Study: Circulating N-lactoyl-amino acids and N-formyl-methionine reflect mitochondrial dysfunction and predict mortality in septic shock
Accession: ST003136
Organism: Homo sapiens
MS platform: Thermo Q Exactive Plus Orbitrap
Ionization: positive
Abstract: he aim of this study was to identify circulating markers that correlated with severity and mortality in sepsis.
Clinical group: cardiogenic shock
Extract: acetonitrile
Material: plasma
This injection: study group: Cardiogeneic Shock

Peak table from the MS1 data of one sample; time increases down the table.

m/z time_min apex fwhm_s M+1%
139.075 3.72 7.3e4 6 -
98.060 3.72 7.0e4 34 -
206.084 3.74 9.5e5 5 -
153.041 3.74 9.5e5 8 -
182.048 3.74 9.0e5 6 -
74.096 3.74 5.9e5 11 -
188.074 3.74 4.9e5 5 -
204.087 3.74 4.3e5 7 -
144.065 3.74 3.5e5 7 -
123.055 3.74 3.3e5 13 -
186.076 3.74 3.2e5 7 -
113.060 3.74 3.1e5 6 -
187.071 3.74 1.7e5 8 -
139.086 3.74 1.4e5 71 -
204.123 3.74 1.3e5 5 -
190.144 3.74 1.2e5 11 -
323.160 3.74 1.2e5 6 -
262.111 3.74 1.1e5 6 -
222.097 3.74 9.9e4 7 -
219.138 3.74 8.9e4 7 -
126.055 3.74 8.4e4 8 -
467.202 3.74 7.2e4 6 -
107.085 3.74 7.0e4 13 -
135.080 3.74 6.9e4 14 -
170.970 3.76 5.7e5 7 -
337.175 3.76 4.7e5 8 19
303.134 3.76 4.3e5 11 16
125.071 3.76 4.1e5 12 -
255.097 3.76 3.4e5 5 -
97.076 3.76 1.5e5 10 -
285.123 3.76 1.4e5 30 -
238.107 3.76 1.1e5 6 -
141.066 3.76 1.1e5 20 -
237.148 3.76 8.8e4 8 -
286.076 3.76 6.3e4 8 -
100.039 3.76 6.3e4 20 -
703.764 3.76 6.1e4 11 -
246.124 3.76 5.8e4 6 -
430.295 3.78 3.3e5 7 23
139.050 3.78 2.2e5 7 -
483.342 3.78 2.0e5 6 -
229.155 3.78 1.8e5 5 -
268.118 3.78 1.6e5 5 -
323.171 3.78 1.6e5 16 -
230.102 3.78 1.3e5 8 -
252.125 3.78 1.2e5 5 -
131.058 3.78 1.1e5 5 -
128.107 3.78 9.6e4 17 -
122.023 3.78 5.9e4 5 -
393.223 3.80 6.4e5 10 20
497.051 3.80 4.1e5 6 24
454.316 3.80 3.8e5 7 28
448.305 3.80 3.6e5 8 28
244.065 3.80 2.5e5 6 -
254.220 3.80 2.5e5 8 -
85.028 3.80 2.1e5 12 -
150.112 3.80 2.0e5 6 -
196.047 3.80 1.7e5 5 -
153.029 3.80 1.6e5 6 -
633.255 3.80 1.5e5 7 -
170.056 3.80 1.2e5 6 -
253.109 3.80 1.2e5 5 -
125.034 3.80 9.6e4 5 -
132.102 3.80 9.3e4 8 -
256.224 3.80 8.9e4 5 -
184.060 3.80 8.5e4 5 -
251.075 3.80 8.4e4 5 -
466.316 3.82 9.0e5 8 32
120.044 3.82 6.7e5 5 -
272.070 3.82 4.7e5 8 -
305.149 3.82 4.2e5 8 -
180.102 3.82 3.2e5 11 -
286.139 3.82 3.1e5 7 -
138.055 3.82 2.4e5 6 -
285.083 3.82 1.9e5 6 -
75.055 3.82 1.7e5 77 -
412.284 3.82 1.4e5 7 -
555.310 3.82 1.3e5 5 -
221.092 3.82 1.1e5 5 -
187.096 3.82 9.7e4 10 -
450.176 3.82 9.2e4 6 -
279.159 3.82 6.7e4 12 -
673.307 3.82 6.2e4 10 -
591.021 3.82 6.2e4 8 -
122.081 3.84 8.7e5 11 -
299.139 3.84 4.0e5 28 20
229.118 3.84 2.7e5 5 -
273.144 3.84 2.2e5 5 -
231.134 3.84 2.2e5 5 -
484.244 3.84 1.8e5 8 -
655.296 3.84 1.7e5 14 46
100.021 3.84 1.6e5 6 -
128.071 3.84 1.5e5 13 -
246.043 3.84 1.4e5 6 -
488.298 3.84 1.3e5 6 -
264.054 3.84 1.3e5 6 -
335.123 3.84 1.3e5 13 -
606.031 3.84 1.2e5 7 -
189.069 3.84 1.1e5 7 -
287.100 3.84 9.8e4 23 -
